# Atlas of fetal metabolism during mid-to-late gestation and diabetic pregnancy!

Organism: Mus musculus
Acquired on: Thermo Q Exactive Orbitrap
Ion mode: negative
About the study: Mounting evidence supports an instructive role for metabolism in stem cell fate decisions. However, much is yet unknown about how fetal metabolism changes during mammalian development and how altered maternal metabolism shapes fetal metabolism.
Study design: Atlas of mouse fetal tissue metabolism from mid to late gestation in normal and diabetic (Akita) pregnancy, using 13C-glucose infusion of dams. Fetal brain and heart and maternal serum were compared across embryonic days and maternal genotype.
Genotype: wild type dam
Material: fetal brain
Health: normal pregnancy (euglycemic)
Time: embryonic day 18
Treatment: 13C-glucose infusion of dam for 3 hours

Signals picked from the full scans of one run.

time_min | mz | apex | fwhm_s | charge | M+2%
6.81 | 210.032 | 8.5e4 | 22 | - | -
6.81 | 214.994 | 8.3e4 | 19 | - | -
6.81 | 319.001 | 8.2e4 | 16 | - | -
6.81 | 114.029 | 8.0e4 | 16 | - | -
6.81 | 320.999 | 7.6e4 | 16 | - | -
6.81 | 274.176 | 6.9e4 | 19 | - | -
6.81 | 88.002 | 5.5e4 | 90 | - | -
6.81 | 158.042 | 5.4e4 | 13 | - | -
6.81 | 308.114 | 4.8e4 | 16 | - | -
6.81 | 344.108 | 4.6e4 | 16 | - | -
6.81 | 246.018 | 4.6e4 | 22 | - | -
6.81 | 216.049 | 4.0e4 | 19 | - | -
6.81 | 368.122 | 4.0e4 | 13 | - | -
6.81 | 321.046 | 3.9e4 | 22 | - | -
6.81 | 375.112 | 3.8e4 | 16 | - | -
6.81 | 171.076 | 3.7e4 | 22 | - | -
6.81 | 249.055 | 3.7e4 | 25 | - | -
6.81 | 195.086 | 3.4e4 | 16 | - | -
6.81 | 349.062 | 3.3e4 | 13 | - | -
6.81 | 337.039 | 3.2e4 | 25 | - | -
6.81 | 398.055 | 3.1e4 | 22 | - | -
6.81 | 293.995 | 3.0e4 | 28 | - | -
6.81 | 243.922 | 3.0e4 | 16 | - | -
6.81 | 318.011 | 2.6e4 | 13 | - | -
6.81 | 216.991 | 2.6e4 | 16 | - | -
6.81 | 174.007 | 2.4e4 | 13 | - | -
6.81 | 187.071 | 2.1e4 | 22 | - | -
6.87 | 401.055 | 2.0e5 | 25 | 1 | -
6.87 | 431.102 | 2.0e5 | 16 | - | -
6.87 | 391.107 | 1.8e5 | 16 | - | -
6.87 | 300.128 | 1.6e5 | 16 | - | -
6.87 | 299.023 | 1.2e5 | 25 | - | -
6.87 | 300.118 | 1.2e5 | 25 | - | -
6.87 | 322.093 | 1.0e5 | 16 | - | -
6.87 | 198.059 | 1.0e5 | 19 | - | -
6.87 | 276.093 | 9.1e4 | 12 | - | -
6.87 | 405.086 | 9.0e4 | 12 | - | -
6.87 | 118.035 | 8.5e4 | 19 | - | -
6.87 | 377.128 | 8.1e4 | 12 | - | -
6.87 | 209.065 | 7.2e4 | 19 | - | -
6.87 | 405.123 | 6.8e4 | 12 | - | -
6.87 | 118.054 | 6.8e4 | 16 | - | -
6.87 | 118.064 | 6.6e4 | 16 | - | -
6.87 | 384.117 | 6.3e4 | 19 | - | -
6.87 | 377.000 | 6.1e4 | 12 | - | -
6.87 | 247.048 | 5.7e4 | 13 | - | -
6.87 | 134.044 | 4.5e4 | 16 | - | -
6.87 | 228.062 | 4.3e4 | 19 | - | -
6.87 | 391.134 | 4.3e4 | 12 | - | -
6.87 | 413.108 | 4.0e4 | 15 | - | -
6.87 | 429.086 | 3.9e4 | 12 | - | -
6.87 | 429.138 | 3.7e4 | 12 | - | -
6.87 | 395.010 | 3.6e4 | 12 | - | -
6.87 | 298.113 | 3.5e4 | 16 | - | -
6.87 | 118.083 | 2.9e4 | 19 | - | -
6.87 | 191.037 | 2.9e4 | 28 | - | -
6.87 | 208.045 | 2.8e4 | 38 | - | -
6.87 | 191.049 | 2.7e4 | 31 | - | -
6.87 | 247.002 | 2.6e4 | 25 | - | -
6.87 | 199.063 | 2.5e4 | 12 | - | -
6.92 | 358.133 | 1.6e5 | 16 | - | -
6.92 | 443.118 | 1.5e5 | 15 | - | -
6.92 | 256.048 | 1.5e5 | 34 | - | -
6.92 | 399.092 | 1.3e5 | 16 | - | -
6.92 | 201.069 | 1.0e5 | 19 | - | -
6.92 | 195.081 | 1.0e5 | 22 | - | -
6.92 | 357.065 | 9.1e4 | 44 | - | -
6.92 | 449.112 | 9.1e4 | 16 | - | -
6.92 | 309.092 | 8.6e4 | 16 | - | -
6.92 | 146.044 | 8.1e4 | 19 | - | -
6.92 | 195.057 | 7.3e4 | 12 | - | -
6.92 | 194.976 | 7.3e4 | 12 | - | -
6.92 | 182.971 | 7.2e4 | 314 | - | -
6.92 | 177.039 | 5.7e4 | 16 | - | -
6.92 | 366.119 | 5.0e4 | 12 | - | -
6.92 | 398.096 | 4.8e4 | 12 | - | -
6.92 | 386.092 | 4.4e4 | 16 | - | -
6.92 | 302.071 | 4.4e4 | 15 | - | -
6.92 | 264.107 | 4.4e4 | 15 | - | -
6.92 | 442.122 | 4.1e4 | 12 | - | -
6.97 | 314.017 | 1.7e5 | 24 | - | -
6.97 | 149.044 | 1.5e5 | 30 | - | -
6.97 | 334.079 | 1.1e5 | 15 | - | -
6.97 | 231.097 | 9.1e4 | 27 | - | -
7.02 | 306.085 | 2.1e5 | 15 | - | -
7.02 | 320.064 | 1.7e5 | 21 | - | -
7.02 | 168.041 | 8.1e4 | 30 | - | -
7.02 | 369.065 | 6.8e4 | 19 | - | -
7.12 | 999.105 | 2.0e5 | 15 | - | -
7.12 | 124.027 | 1.8e5 | 15 | - | -
7.12 | 124.116 | 1.7e5 | 21 | - | -
7.12 | 207.988 | 7.7e4 | 24 | - | -
7.12 | 333.059 | 5.3e4 | 12 | - | -
7.17 | 167.995 | 1.7e5 | 24 | - | -
7.17 | 756.151 | 1.4e5 | 15 | - | -
7.17 | 334.043 | 1.4e5 | 30 | - | -
7.17 | 253.012 | 1.2e5 | 12 | - | -
7.17 | 254.032 | 1.2e5 | 27 | - | -
7.17 | 149.985 | 1.2e5 | 24 | - | -
7.17 | 93.971 | 9.6e4 | 21 | - | -
7.17 | 105.054 | 3.8e4 | 30 | - | -
7.22 | 81.951 | 1.5e5 | 15 | - | -
7.22 | 363.072 | 1.5e5 | 15 | - | -
7.22 | 310.089 | 1.3e5 | 21 | - | -
7.22 | 106.979 | 1.3e5 | 24 | - | -
7.22 | 757.127 | 1.3e5 | 12 | - | -
7.22 | 248.974 | 1.3e5 | 18 | - | -
7.22 | 128.006 | 1.3e5 | 18 | - | -
7.22 | 423.093 | 1.3e5 | 12 | - | -
7.22 | 299.099 | 8.9e4 | 21 | - | -
7.22 | 126.998 | 8.2e4 | 24 | - | -
7.22 | 331.553 | 7.8e4 | 18 | - | -
7.22 | 242.078 | 7.0e4 | 18 | - | -
7.27 | 315.048 | 2.1e5 | 30 | - | -
7.27 | 761.186 | 2.1e5 | 18 | - | -
7.27 | 248.916 | 2.0e5 | 21 | - | -
7.27 | 550.064 | 1.7e5 | 15 | - | -
7.27 | 226.047 | 1.3e5 | 21 | - | -
7.27 | 125.986 | 1.2e5 | 30 | - | -
7.27 | 278.997 | 1.1e5 | 28 | - | -
7.27 | 91.242 | 1.1e5 | 27 | - | -
7.27 | 311.060 | 7.9e4 | 25 | - | -
7.27 | 557.140 | 7.6e4 | 18 | - | -
7.27 | 369.092 | 5.9e4 | 24 | - | -
7.31 | 299.030 | 2.0e5 | 18 | - | -
7.31 | 432.125 | 2.0e5 | 15 | - | -
7.31 | 402.162 | 1.8e5 | 18 | - | -
7.31 | 886.199 | 1.5e5 | 12 | - | -
7.31 | 88.016 | 1.4e5 | 18 | - | -
7.31 | 681.134 | 1.3e5 | 12 | - | -
7.31 | 382.061 | 1.1e5 | 21 | - | -
7.31 | 88.060 | 1.1e5 | 18 | - | -
7.31 | 596.082 | 1.0e5 | 18 | - | -
7.31 | 892.255 | 1.0e5 | 15 | - | -
7.31 | 253.001 | 9.6e4 | 33 | - | -
7.31 | 238.019 | 9.5e4 | 33 | - | -
7.31 | 88.031 | 7.3e4 | 22 | - | -
7.31 | 912.125 | 7.0e4 | 21 | - | -
7.31 | 236.003 | 5.9e4 | 46 | - | -
7.31 | 78.957 | 4.9e4 | 33 | - | -
7.37 | 392.199 | 2.0e5 | 15 | - | -
7.37 | 113.022 | 1.7e5 | 31 | - | -
7.37 | 304.077 | 1.2e5 | 18 | - | -
7.37 | 131.033 | 1.2e5 | 49 | - | -
7.37 | 83.012 | 9.7e4 | 58 | - | -
7.37 | 407.198 | 9.5e4 | 15 | - | -
7.37 | 321.103 | 9.4e4 | 21 | - | -
7.37 | 322.087 | 8.8e4 | 15 | - | -
7.37 | 201.019 | 7.6e4 | 31 | - | -
7.37 | 89.036 | 6.6e4 | 18 | - | -
7.37 | 91.038 | 4.8e4 | 25 | - | -
7.42 | 130.044 | 2.0e5 | 21 | - | -
7.42 | 71.012 | 1.9e5 | 54 | - | -
7.42 | 88.048 | 1.7e5 | 22 | - | -
7.42 | 125.016 | 9.4e4 | 22 | - | -
7.42 | 278.032 | 9.1e4 | 21 | - | -
7.42 | 150.077 | 8.9e4 | 25 | - | -
7.42 | 228.080 | 7.9e4 | 19 | - | -
7.42 | 185.074 | 7.6e4 | 36 | - | -
7.42 | 316.144 | 7.0e4 | 22 | - | -
7.47 | 522.085 | 2.0e5 | 19 | - | -
7.47 | 88.040 | 1.6e5 | 18 | - | -
7.47 | 152.042 | 1.5e5 | 25 | - | -
7.47 | 167.042 | 1.4e5 | 25 | - | -
7.47 | 310.123 | 1.4e5 | 18 | - | -
7.47 | 129.037 | 1.3e5 | 18 | - | -
7.47 | 121.039 | 1.3e5 | 31 | - | -
7.47 | 125.034 | 1.1e5 | 19 | - | -
7.47 | 73.568 | 1.1e5 | 19 | - | -
7.47 | 337.087 | 1.1e5 | 30 | - | -
7.47 | 88.042 | 1.0e5 | 15 | - | -
7.47 | 319.076 | 1.0e5 | 22 | - | -
7.47 | 322.019 | 9.2e4 | 22 | - | -
7.47 | 808.165 | 8.9e4 | 19 | - | -
7.47 | 241.010 | 5.3e4 | 33 | - | -
7.52 | 365.133 | 1.7e5 | 22 | - | -
7.52 | 145.106 | 1.4e5 | 22 | - | -
7.52 | 838.129 | 1.0e5 | 16 | - | -
7.52 | 302.098 | 9.0e4 | 15 | - | -
7.52 | 174.986 | 8.7e4 | 16 | - | -
7.52 | 85.999 | 5.9e4 | 22 | - | -
7.52 | 109.039 | 4.6e4 | 16 | - | -
7.57 | 175.041 | 1.7e5 | 25 | - | -
7.57 | 145.042 | 1.7e5 | 18 | - | -
7.57 | 471.102 | 1.2e5 | 18 | - | -
7.57 | 188.102 | 1.0e5 | 18 | - | -
7.57 | 182.991 | 6.2e4 | 67 | - | -
7.57 | 351.130 | 5.8e4 | 13 | - | -
7.57 | 265.019 | 5.5e4 | 21 | - | -
7.63 | 218.065 | 1.7e5 | 24 | - | -
7.63 | 153.034 | 1.5e5 | 9 | - | -
7.63 | 378.070 | 1.2e5 | 21 | - | -
7.63 | 145.049 | 1.0e5 | 66 | - | -
7.63 | 766.103 | 1.0e5 | 18 | 1 | -
7.63 | 254.696 | 7.6e4 | 18 | - | -
7.63 | 219.069 | 5.9e4 | 12 | - | -
7.63 | 321.128 | 5.6e4 | 15 | - | -
7.68 | 481.097 | 1.1e5 | 12 | - | -
7.68 | 413.154 | 6.3e4 | 30 | - | -
7.68 | 129.539 | 5.9e4 | 21 | - | -
7.68 | 220.072 | 5.3e4 | 18 | - | -
7.68 | 462.090 | 5.1e4 | 12 | - | -
7.68 | 238.107 | 3.2e4 | 83 | - | -
7.68 | 324.092 | 3.0e4 | 15 | - | -
7.73 | 146.037 | 2.1e5 | 21 | - | -
7.73 | 613.157 | 1.9e5 | 15 | 1 | -
7.73 | 264.107 | 1.6e5 | 21 | - | -
7.73 | 313.127 | 1.5e5 | 18 | - | -
7.73 | 272.087 | 1.4e5 | 24 | - | -
7.73 | 444.169 | 1.3e5 | 18 | - | -
7.73 | 339.061 | 1.2e5 | 18 | - | -
7.73 | 328.056 | 1.2e5 | 18 | - | -
7.73 | 393.046 | 9.6e4 | 18 | - | -
7.73 | 358.089 | 8.9e4 | 15 | - | -
7.73 | 76.519 | 5.9e4 | 21 | - | -
7.73 | 135.539 | 5.5e4 | 21 | - | -
7.73 | 295.092 | 5.1e4 | 15 | - | -
7.73 | 593.141 | 4.9e4 | 12 | - | -
7.73 | 498.100 | 4.9e4 | 12 | - | -
7.73 | 143.044 | 4.4e4 | 15 | - | -
7.73 | 161.055 | 4.3e4 | 15 | - | -
7.77 | 323.079 | 2.1e5 | 15 | - | -
7.77 | 324.083 | 1.9e5 | 15 | 1 | -
7.77 | 340.077 | 1.7e5 | 14 | - | -
7.77 | 225.098 | 1.4e5 | 24 | - | -
7.77 | 306.016 | 1.4e5 | 24 | - | -
7.77 | 328.126 | 1.4e5 | 18 | - | -
7.77 | 353.071 | 1.2e5 | 18 | - | -
7.77 | 148.044 | 1.1e5 | 14 | - | -
7.77 | 291.076 | 1.0e5 | 21 | - | -
7.77 | 166.016 | 1.0e5 | 27 | - | -
7.77 | 263.008 | 6.9e4 | 15 | - | -
7.77 | 96.956 | 6.9e4 | 24 | - | -
7.77 | 271.059 | 4.7e4 | 12 | - | -
7.77 | 276.109 | 4.7e4 | 33 | - | -
7.77 | 321.064 | 4.6e4 | 12 | - | -
7.77 | 144.065 | 4.5e4 | 24 | - | -
7.77 | 249.148 | 3.0e4 | 21 | - | -
7.77 | 153.065 | 2.6e4 | 15 | - | -
7.82 | 74.023 | 2.0e5 | 12 | - | -
7.82 | 289.069 | 1.7e5 | 24 | - | -
7.82 | 148.057 | 1.5e5 | 12 | - | -
7.82 | 165.057 | 1.2e5 | 17 | - | -
7.82 | 146.032 | 1.2e5 | 24 | - | -
7.82 | 146.069 | 1.1e5 | 18 | - | -
7.82 | 99.043 | 1.0e5 | 21 | - | -
7.82 | 96.979 | 9.7e4 | 24 | - | -
7.82 | 320.060 | 9.6e4 | 24 | - | -
7.82 | 429.102 | 8.4e4 | 14 | - | -
7.82 | 704.194 | 8.4e4 | 15 | - | -
7.82 | 204.050 | 7.7e4 | 15 | - | -
7.82 | 140.010 | 5.7e4 | 27 | - | -
7.82 | 148.063 | 5.1e4 | 36 | - | -
7.82 | 236.029 | 4.9e4 | 15 | - | -
7.82 | 170.044 | 4.5e4 | 12 | - | -
7.82 | 306.219 | 4.1e4 | 21 | - | -
7.82 | 88.986 | 4.0e4 | 21 | - | -
7.82 | 148.039 | 3.7e4 | 18 | - | -
7.82 | 107.044 | 2.9e4 | 12 | - | -
7.87 | 361.100 | 1.7e5 | 15 | 1 | -
7.87 | 146.034 | 1.3e5 | 21 | - | -
7.87 | 105.064 | 1.3e5 | 21 | - | -
7.87 | 244.014 | 1.2e5 | 27 | - | -
7.87 | 244.068 | 1.2e5 | 15 | - | -
7.87 | 293.098 | 1.1e5 | 12 | - | -
7.87 | 146.020 | 1.0e5 | 18 | - | -
7.87 | 544.164 | 1.0e5 | 15 | 1 | -
7.87 | 295.104 | 8.5e4 | 15 | - | -
7.87 | 169.029 | 7.3e4 | 30 | - | -
7.87 | 469.123 | 6.7e4 | 18 | - | -
7.87 | 317.086 | 6.7e4 | 18 | - | -
7.87 | 170.033 | 6.3e4 | 21 | - | -
7.87 | 258.037 | 6.3e4 | 15 | - | -
7.87 | 363.106 | 6.2e4 | 12 | - | -
7.87 | 287.100 | 5.2e4 | 18 | - | -
7.87 | 84.044 | 5.1e4 | 21 | - | -
7.87 | 316.082 | 4.7e4 | 15 | - | -
7.87 | 167.033 | 4.3e4 | 21 | - | -
7.87 | 292.066 | 3.9e4 | 27 | - | -
7.87 | 96.981 | 3.1e4 | 24 | - | -
7.92 | 154.025 | 1.9e5 | 21 | - | -
7.92 | 148.045 | 1.8e5 | 18 | - | -
7.92 | 98.972 | 1.5e5 | 24 | - | -
7.92 | 659.227 | 1.4e5 | 15 | 1 | -
7.92 | 146.092 | 1.3e5 | 21 | - | -
7.92 | 476.162 | 1.2e5 | 15 | - | -
7.92 | 226.047 | 1.1e5 | 18 | - | -
7.92 | 245.055 | 9.7e4 | 18 | - | -
7.92 | 661.234 | 9.6e4 | 15 | 1 | -
7.92 | 478.168 | 8.7e4 | 15 | - | -
7.92 | 242.078 | 8.4e4 | 18 | - | -
7.92 | 149.048 | 8.4e4 | 18 | - | -
7.92 | 247.092 | 8.1e4 | 21 | - | -
7.92 | 148.059 | 7.3e4 | 18 | - | -
7.92 | 250.092 | 7.2e4 | 18 | - | -
7.92 | 146.028 | 6.9e4 | 24 | - | -
7.92 | 477.166 | 6.8e4 | 12 | - | -
7.92 | 180.950 | 5.6e4 | 27 | - | -
7.92 | 357.132 | 5.0e4 | 21 | - | -
7.92 | 512.174 | 4.8e4 | 12 | - | -
7.92 | 102.066 | 4.1e4 | 12 | - | -
7.92 | 147.035 | 3.5e4 | 18 | - | -
7.97 | 294.049 | 1.7e5 | 15 | - | -
7.97 | 145.997 | 1.6e5 | 24 | - | -
7.97 | 96.978 | 1.6e5 | 15 | - | -
7.97 | 244.159 | 1.2e5 | 12 | - | -
7.97 | 548.187 | 1.2e5 | 15 | - | -
7.97 | 148.056 | 1.0e5 | 18 | - | -
7.97 | 148.099 | 9.7e4 | 15 | - | -
7.97 | 146.053 | 8.8e4 | 21 | - | -
7.97 | 243.955 | 7.5e4 | 15 | - | -
7.97 | 423.028 | 5.4e4 | 27 | - | -
7.97 | 315.079 | 5.1e4 | 21 | - | -
7.97 | 266.039 | 4.8e4 | 21 | - | -
7.97 | 213.015 | 4.4e4 | 12 | - | -
7.97 | 142.049 | 3.1e4 | 77 | - | -
8.02 | 146.051 | 1.7e5 | 21 | - | -
8.02 | 343.089 | 1.7e5 | 18 | - | -
8.02 | 96.957 | 1.3e5 | 27 | - | -
8.02 | 267.071 | 8.9e4 | 24 | - | -
8.02 | 96.942 | 8.5e4 | 21 | - | -
8.02 | 244.096 | 8.3e4 | 15 | - | -
8.02 | 572.159 | 5.1e4 | 12 | - | -
8.02 | 504.156 | 5.1e4 | 12 | - | -
8.02 | 157.049 | 4.8e4 | 275 | - | -
8.02 | 217.081 | 3.9e4 | 22 | - | -
8.07 | 174.058 | 1.7e5 | 19 | - | -
8.07 | 132.011 | 1.0e5 | 15 | - | -
8.07 | 357.152 | 9.0e4 | 19 | - | -
8.07 | 382.098 | 6.5e4 | 16 | - | -
8.07 | 133.025 | 5.4e4 | 21 | - | -
8.07 | 389.094 | 5.0e4 | 22 | - | -
8.07 | 343.074 | 4.8e4 | 15 | - | -
8.07 | 392.094 | 3.5e4 | 19 | - | -
8.13 | 166.028 | 2.0e5 | 21 | - | -
8.13 | 178.053 | 1.6e5 | 24 | - | -
8.13 | 132.033 | 9.1e4 | 19 | - | -
8.13 | 182.934 | 6.8e4 | 79 | - | -
8.13 | 182.987 | 6.5e4 | 155 | - | -
8.13 | 96.975 | 5.9e4 | 89 | - | -
8.13 | 301.064 | 3.7e4 | 13 | - | -
8.13 | 157.060 | 3.4e4 | 12 | - | -
8.13 | 72.007 | 3.2e4 | 22 | - | -
8.13 | 269.088 | 3.2e4 | 15 | - | -
8.13 | 290.098 | 3.0e4 | 19 | - | -
8.13 | 86.023 | 2.6e4 | 56 | - | -
8.18 | 371.069 | 1.7e5 | 12 | - | -
8.18 | 196.021 | 1.4e5 | 22 | - | -
8.18 | 329.058 | 1.3e5 | 15 | - | -
8.18 | 116.045 | 1.1e5 | 22 | - | -
8.18 | 173.975 | 9.6e4 | 15 | - | -
8.18 | 182.954 | 6.9e4 | 45 | - | -
8.18 | 174.003 | 6.6e4 | 22 | - | -
8.18 | 397.128 | 6.1e4 | 22 | - | -
8.18 | 385.126 | 6.0e4 | 21 | - | -
8.18 | 283.097 | 5.7e4 | 25 | - | -
8.18 | 236.076 | 5.6e4 | 21 | - | -
8.18 | 304.077 | 5.3e4 | 22 | - | -
8.18 | 247.038 | 3.7e4 | 12 | - | -
8.18 | 299.054 | 3.3e4 | 12 | - | -
8.18 | 110.023 | 2.4e4 | 53 | - | -
8.18 | 321.086 | 2.3e4 | 15 | - | -
8.23 | 174.073 | 1.2e5 | 21 | - | -
8.23 | 154.010 | 1.0e5 | 25 | - | -
8.23 | 529.117 | 8.7e4 | 12 | - | -
8.23 | 662.144 | 5.2e4 | 12 | - | -
8.23 | 287.048 | 5.0e4 | 19 | - | -
8.23 | 268.085 | 5.0e4 | 16 | - | -
8.23 | 243.097 | 3.9e4 | 15 | - | -
8.23 | 106.942 | 2.7e4 | 56 | - | -
8.28 | 306.050 | 9.1e4 | 12 | - | -
8.28 | 307.052 | 8.3e4 | 16 | - | -
8.28 | 368.034 | 8.0e4 | 12 | - | -
8.28 | 354.070 | 7.6e4 | 18 | - | -
8.28 | 190.989 | 4.6e4 | 28 | - | -
8.28 | 620.133 | 4.5e4 | 12 | - | -
8.28 | 162.021 | 4.3e4 | 19 | - | -
8.28 | 130.997 | 3.9e4 | 46 | - | -
8.28 | 498.100 | 3.6e4 | 16 | - | -
8.28 | 374.084 | 3.5e4 | 28 | - | -
8.28 | 159.028 | 3.3e4 | 19 | - | -
8.28 | 218.029 | 2.9e4 | 12 | - | -
8.28 | 123.900 | 2.6e4 | 56 | - | -
8.28 | 308.097 | 2.5e4 | 16 | - | -
8.33 | 346.028 | 1.5e5 | 15 | - | -
8.33 | 558.061 | 1.2e5 | 19 | - | -
8.33 | 192.986 | 8.1e4 | 15 | - | -
8.33 | 274.103 | 8.1e4 | 19 | 1 | -
8.33 | 162.039 | 7.1e4 | 31 | - | -
8.33 | 478.087 | 6.9e4 | 15 | - | -
8.33 | 341.107 | 6.4e4 | 55 | - | -
8.33 | 194.011 | 6.1e4 | 15 | - | -
8.33 | 248.982 | 4.3e4 | 15 | - | -
8.33 | 206.011 | 4.1e4 | 15 | - | -
8.33 | 549.097 | 4.1e4 | 12 | - | -
8.33 | 260.022 | 3.4e4 | 22 | - | -
8.33 | 131.022 | 2.4e4 | 28 | - | -
8.33 | 129.002 | 2.2e4 | 34 | - | -
8.33 | 208.045 | 2.1e4 | 37 | - | -
8.33 | 247.047 | 2.1e4 | 15 | - | -
